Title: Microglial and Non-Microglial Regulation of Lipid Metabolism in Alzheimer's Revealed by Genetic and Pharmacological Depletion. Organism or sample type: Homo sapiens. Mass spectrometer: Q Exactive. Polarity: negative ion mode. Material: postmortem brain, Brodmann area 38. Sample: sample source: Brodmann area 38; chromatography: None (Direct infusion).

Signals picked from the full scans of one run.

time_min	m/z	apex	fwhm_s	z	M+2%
2.54	780.524	7.4e4	18	-	-
2.55	859.926	6.4e4	4	-	-
2.58	804.532	6.3e4	20	-	-
2.59	565.514	6.7e4	8	-	-
2.59	628.538	6.6e4	3	-	-
2.61	847.545	6.3e4	19	-	-
2.62	723.472	3.1e5	27	-	-
2.62	882.520	2.2e5	36	-	-
2.62	749.989	2.1e5	21	-	-
2.62	575.439	1.6e5	5	-	-
2.62	889.572	1.4e5	29	-	-
2.62	901.619	1.2e5	14	-	-
2.62	942.800	9.6e4	16	-	-
2.62	708.930	7.1e4	9	-	-
2.62	838.586	6.9e4	14	-	-
2.62	710.944	6.2e4	12	-	-
2.63	788.499	1.4e5	138	-	-
2.63	782.528	1.0e5	19	-	-
2.63	765.519	7.3e4	14	-	-
2.63	684.499	6.8e4	15	-	-
2.63	847.525	6.5e4	24	-	-
2.65	788.575	1.2e5	15	1	-
2.65	684.581	6.8e4	3	-	-
2.66	728.004	8.6e4	6	-	-
2.66	782.490	6.5e4	15	-	-
2.67	792.524	8.3e4	10	-	-
2.67	676.437	7.4e4	18	-	-
2.67	746.527	6.7e4	21	-	-
2.70	974.822	1.2e5	34	-	-
2.70	726.434	7.9e4	5	-	-
2.70	941.916	6.2e4	12	-	-
2.70	761.486	6.8e4	25	-	-
2.70	843.426	6.6e4	5	-	-
2.71	841.925	6.9e4	6	-	-
2.72	892.637	1.9e5	8	-	-
2.72	810.558	1.1e5	22	-	-
2.72	834.942	8.1e4	21	-	-
2.72	553.289	7.5e4	10	-	-
2.72	891.917	6.9e4	3	-	-
2.73	684.938	6.6e4	4	-	-
2.76	641.942	9.4e4	26	-	-
2.76	826.426	8.2e4	10	-	-
2.76	628.906	7.5e4	3	-	-
2.77	788.574	1.0e5	8	-	-
2.78	592.358	6.8e4	13	-	-
2.80	634.942	7.1e4	15	-	-
2.80	745.515	6.8e4	6	-	-
2.81	565.514	7.0e4	10	-	-
2.81	710.966	7.0e4	8	-	-
2.83	857.460	7.8e4	8	-	-
2.83	824.930	9.7e4	4	-	-
2.83	678.902	8.0e4	7	-	-
2.83	752.004	7.9e4	7	-	-
2.86	578.269	1.0e5	9	-	-
2.86	891.918	9.5e4	4	-	-
2.86	710.440	6.8e4	18	2	-
2.86	684.581	6.7e4	11	-	-
2.86	818.526	6.5e4	10	-	-
2.86	581.428	6.5e4	4	-	-
2.89	691.939	1.2e5	6	-	-
2.89	850.922	7.8e4	6	-	-
2.89	697.475	7.6e4	6	-	-
2.90	726.434	9.6e4	13	-	-
2.90	708.941	8.5e4	5	-	-
2.90	605.366	7.3e4	11	-	-
2.90	714.996	8.8e4	7	-	-
2.91	572.303	6.8e5	14	-	-
2.91	700.522	4.9e5	8	-	-
2.91	701.506	4.2e5	14	1	-
2.91	778.569	3.5e5	9	-	-
2.91	774.537	3.0e5	10	-	-
2.91	751.540	2.8e5	9	-	-
2.91	791.534	2.8e5	10	-	-
2.91	742.532	2.5e5	8	-	-
2.91	674.478	2.4e5	13	-	-
2.91	728.555	2.1e5	8	1	-
2.91	777.557	2.0e5	9	-	-
2.91	754.569	1.6e5	4	-	-
2.91	773.546	1.3e5	16	-	-
2.91	747.490	1.1e5	6	-	-
2.91	760.480	1.0e5	12	-	-
2.91	671.460	1.0e5	41	-	-
2.91	730.496	1.0e5	14	-	-
2.91	795.566	9.9e4	4	-	-
2.91	576.442	8.4e4	6	-	-
2.91	723.490	8.4e4	12	-	-
2.91	770.563	8.4e4	3	-	-
2.91	724.522	6.6e4	12	-	-
2.92	752.554	9.9e4	13	1	-
2.93	788.575	1.3e5	5	-	-
2.93	850.547	1.3e5	7	-	-
2.93	909.921	7.1e4	5	-	-
2.93	956.915	6.8e4	12	-	-
2.94	815.556	8.5e5	10	-	-
2.94	905.614	7.8e5	10	-	-
2.94	619.912	6.9e5	7	-	-
2.94	840.568	5.9e5	10	-	-
2.94	565.433	5.3e5	9	1	34
2.94	559.948	5.0e5	10	-	-
2.94	747.511	4.7e5	10	-	-
